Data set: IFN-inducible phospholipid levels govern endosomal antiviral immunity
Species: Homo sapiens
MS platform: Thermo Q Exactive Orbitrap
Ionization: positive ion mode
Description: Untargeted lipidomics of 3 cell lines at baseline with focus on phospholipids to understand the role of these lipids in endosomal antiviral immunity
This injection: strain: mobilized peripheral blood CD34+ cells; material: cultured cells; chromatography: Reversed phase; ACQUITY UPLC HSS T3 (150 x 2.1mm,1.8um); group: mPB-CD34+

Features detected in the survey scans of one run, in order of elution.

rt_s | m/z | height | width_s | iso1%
680 | 216.196 | 1.1e4 | 4 | -
680 | 234.917 | 1.0e4 | 7 | -
680 | 211.194 | 9.4e3 | 11 | -
680 | 724.717 | 5.4e4 | 6 | 59
680 | 680.691 | 3.9e4 | 5 | -
680 | 743.618 | 2.2e4 | 7 | -
680 | 198.198 | 1.2e4 | 82 | -
681 | 970.722 | 3.4e4 | 45 | 85
681 | 141.092 | 2.5e4 | 63 | -
681 | 861.677 | 9.6e3 | 5 | -
681 | 237.185 | 8.0e3 | 7 | -
681 | 283.117 | 7.8e3 | 17 | -
682 | 897.749 | 1.9e4 | 7 | -
682 | 612.592 | 1.4e4 | 7 | -
682 | 266.211 | 1.3e4 | 80 | -
682 | 169.134 | 1.1e4 | 18 | -
682 | 216.981 | 9.4e3 | 8 | -
682 | 199.144 | 8.7e3 | 8 | -
683 | 764.676 | 9.7e4 | 5 | 48
683 | 726.660 | 8.8e4 | 7 | 47
683 | 226.180 | 2.7e4 | 131 | -
683 | 239.248 | 1.0e4 | 7 | -
683 | 1111.844 | 1.0e4 | 26 | -
683 | 200.184 | 9.3e3 | 7 | -
684 | 614.571 | 4.2e4 | 8 | 40
684 | 127.118 | 2.6e4 | 14 | -
684 | 132.133 | 2.4e4 | 49 | -
684 | 299.258 | 1.5e4 | 61 | -
684 | 156.102 | 1.2e4 | 16 | -
685 | 790.692 | 4.8e4 | 6 | 49
685 | 694.706 | 2.6e4 | 4 | -
685 | 738.732 | 2.6e4 | 6 | -
685 | 449.149 | 2.3e4 | 106 | -
685 | 155.133 | 1.7e4 | 42 | -
685 | 183.194 | 1.4e4 | 5 | -
685 | 522.597 | 1.4e4 | 3 | -
685 | 250.251 | 1.0e4 | 5 | -
685 | 752.676 | 8.0e4 | 7 | -
685 | 698.665 | 4.4e4 | 4 | 46
685 | 911.666 | 1.8e4 | 29 | -
685 | 846.727 | 1.6e4 | 44 | -
685 | 310.310 | 1.4e4 | 93 | -
685 | 256.191 | 1.0e4 | 7 | -
685 | 728.603 | 9.7e3 | 23 | -
687 | 778.691 | 8.1e4 | 5 | 66
687 | 961.828 | 5.4e4 | 61 | 47
687 | 851.701 | 2.7e4 | 44 | 55
687 | 911.765 | 2.2e4 | 7 | 86
687 | 1031.691 | 2.1e4 | 49 | 66
687 | 298.238 | 1.9e4 | 124 | -
687 | 185.192 | 1.9e4 | 203 | -
687 | 399.326 | 1.8e4 | 120 | -
687 | 724.680 | 1.8e4 | 5 | -
687 | 295.227 | 1.2e4 | 21 | -
687 | 255.195 | 1.1e4 | 23 | -
687 | 249.240 | 1.0e4 | 29 | -
687 | 892.745 | 5.4e4 | 53 | -
687 | 184.183 | 2.0e4 | 248 | -
687 | 1094.925 | 1.9e4 | 52 | -
687 | 1076.915 | 1.7e4 | 46 | -
687 | 917.765 | 1.7e4 | 35 | -
687 | 706.707 | 1.6e4 | 4 | -
687 | 953.714 | 1.6e4 | 46 | -
687 | 895.752 | 1.5e4 | 9 | -
687 | 312.253 | 1.2e4 | 99 | -
687 | 180.175 | 1.1e4 | 121 | -
687 | 132.145 | 1.0e4 | 9 | -
687 | 253.180 | 9.8e3 | 8 | -
687 | 1038.802 | 8.9e3 | 6 | -
688 | 174.113 | 6.4e4 | 167 | -
688 | 712.680 | 2.6e4 | 6 | 50
688 | 215.978 | 1.4e4 | 74 | -
689 | 804.710 | 4.4e4 | 7 | 58
689 | 745.631 | 4.3e4 | 5 | 54
689 | 752.748 | 4.0e4 | 4 | 58
689 | 708.722 | 3.0e4 | 4 | -
689 | 700.571 | 1.4e4 | 59 | -
689 | 225.149 | 1.4e4 | 132 | -
689 | 1110.842 | 1.2e4 | 37 | -
689 | 155.107 | 1.2e4 | 84 | -
689 | 578.903 | 1.1e4 | 30 | -
689 | 811.559 | 8.8e3 | 7 | -
690 | 127.125 | 5.1e4 | 14 | -
690 | 771.647 | 2.2e4 | 4 | -
690 | 952.712 | 1.8e4 | 49 | -
690 | 925.781 | 1.2e4 | 5 | -
690 | 128.129 | 1.2e4 | 27 | -
690 | 170.118 | 1.2e4 | 85 | -
690 | 1051.877 | 1.2e4 | 31 | -
690 | 127.163 | 9.4e3 | 27 | -
691 | 884.754 | 1.0e5 | 7 | 56
691 | 628.587 | 4.8e4 | 9 | 48
691 | 550.628 | 2.6e4 | 23 | 53
691 | 441.261 | 1.9e4 | 49 | -
691 | 441.394 | 1.6e4 | 33 | -
691 | 186.149 | 1.6e4 | 148 | -
691 | 225.232 | 1.1e4 | 87 | -
691 | 672.540 | 8.5e3 | 6 | -
692 | 383.331 | 1.0e5 | 7 | 24
692 | 1092.922 | 4.3e4 | 49 | 81
692 | 893.748 | 4.0e4 | 42 | 66
692 | 850.698 | 3.9e4 | 42 | -
692 | 1152.889 | 3.6e4 | 51 | 95
692 | 1074.912 | 3.1e4 | 63 | -
692 | 1266.976 | 2.1e4 | 49 | -
692 | 910.665 | 2.0e4 | 44 | -
692 | 227.212 | 1.9e4 | 130 | -
692 | 759.647 | 1.6e4 | 4 | -
692 | 401.159 | 1.6e4 | 94 | -
692 | 288.253 | 1.6e4 | 96 | -
692 | 1033.867 | 1.4e4 | 47 | -
692 | 1268.978 | 1.3e4 | 37 | -
692 | 1276.092 | 1.2e4 | 19 | -
692 | 189.139 | 1.2e4 | 83 | -
692 | 469.425 | 9.8e3 | 7 | -
692 | 133.068 | 6.0e4 | 269 | -
692 | 173.128 | 3.5e4 | 171 | -
692 | 143.145 | 3.2e4 | 257 | -
692 | 640.623 | 3.1e4 | 6 | -
692 | 267.195 | 2.5e4 | 116 | -
692 | 249.185 | 2.4e4 | 175 | -
692 | 211.217 | 2.2e4 | 202 | -
692 | 897.769 | 1.7e4 | 7 | -
692 | 918.767 | 1.4e4 | 15 | -
692 | 132.134 | 1.4e4 | 7 | -
692 | 174.149 | 1.3e4 | 97 | -
692 | 170.161 | 1.2e4 | 11 | -
692 | 370.295 | 1.2e4 | 89 | -
692 | 166.159 | 1.1e4 | 132 | -
692 | 455.409 | 1.0e4 | 17 | -
694 | 127.128 | 3.3e4 | 32 | -
694 | 367.336 | 2.9e4 | 24 | -
694 | 785.662 | 1.4e4 | 4 | -
694 | 766.764 | 1.3e4 | 4 | -
694 | 395.312 | 1.2e4 | 7 | -
694 | 920.771 | 1.2e4 | 5 | -
694 | 586.540 | 1.0e4 | 14 | -
694 | 372.319 | 9.5e3 | 9 | -
694 | 863.690 | 9.2e4 | 4 | 62
694 | 921.741 | 4.1e4 | 4 | -
694 | 896.790 | 2.5e4 | 5 | -
694 | 726.696 | 2.5e4 | 4 | -
694 | 1225.932 | 1.6e4 | 37 | -
694 | 285.242 | 1.0e4 | 31 | -
694 | 1389.175 | 1.0e4 | 42 | -
696 | 960.825 | 7.3e4 | 59 | -
696 | 844.738 | 4.7e4 | 7 | 60
696 | 885.673 | 4.4e4 | 4 | -
696 | 642.603 | 3.1e4 | 11 | 42
696 | 270.206 | 2.8e4 | 186 | -
696 | 946.785 | 1.5e4 | 4 | -
696 | 448.350 | 1.5e4 | 80 | -
696 | 156.102 | 1.2e4 | 75 | -
696 | 216.196 | 1.0e4 | 116 | -
696 | 167.034 | 9.7e3 | 5 | -
696 | 832.738 | 9.0e4 | 6 | 58
696 | 141.133 | 6.0e4 | 25 | -
696 | 213.196 | 3.5e4 | 196 | -
696 | 169.162 | 3.1e4 | 77 | -
696 | 235.233 | 2.0e4 | 14 | -
696 | 183.177 | 2.0e4 | 170 | -
696 | 129.110 | 1.9e4 | 250 | -
696 | 249.248 | 1.8e4 | 4 | -
696 | 281.247 | 1.5e4 | 111 | -
696 | 170.146 | 1.4e4 | 129 | -
696 | 199.144 | 1.2e4 | 54 | -
696 | 131.082 | 1.1e4 | 75 | -
696 | 972.802 | 1.1e4 | 5 | -
697 | 157.161 | 4.9e4 | 262 | -
697 | 201.160 | 4.5e4 | 500 | -
697 | 654.639 | 3.7e4 | 6 | 35
697 | 773.662 | 2.7e4 | 5 | 62
697 | 1075.915 | 2.7e4 | 62 | -
697 | 495.440 | 2.6e4 | 14 | -
697 | 155.207 | 2.3e4 | 46 | -
697 | 141.185 | 2.0e4 | 73 | -
697 | 244.191 | 1.9e4 | 126 | -
697 | 242.248 | 1.4e4 | 77 | -
697 | 163.075 | 1.3e4 | 77 | -
697 | 336.326 | 1.2e4 | 81 | -
697 | 1155.892 | 1.2e4 | 34 | -
697 | 286.237 | 9.6e3 | 13 | -
698 | 741.651 | 4.1e4 | 2 | -
698 | 912.785 | 3.3e4 | 7 | 61
698 | 799.678 | 3.0e4 | 5 | -
698 | 160.097 | 2.9e4 | 150 | -
698 | 285.225 | 2.8e4 | 160 | -
698 | 858.755 | 2.1e4 | 7 | 55
698 | 736.753 | 2.0e4 | 3 | -
698 | 1032.864 | 1.9e4 | 49 | -
698 | 780.779 | 1.6e4 | 3 | -
698 | 666.639 | 1.3e4 | 21 | -
698 | 239.248 | 1.3e4 | 56 | -
698 | 1275.088 | 1.2e4 | 45 | -
698 | 169.231 | 8.6e3 | 19 | -
699 | 825.693 | 2.7e4 | 4 | 52
699 | 922.785 | 2.3e4 | 6 | 92
699 | 549.488 | 1.6e4 | 11 | -
699 | 509.456 | 1.3e4 | 11 | -
699 | 270.243 | 1.2e4 | 104 | -
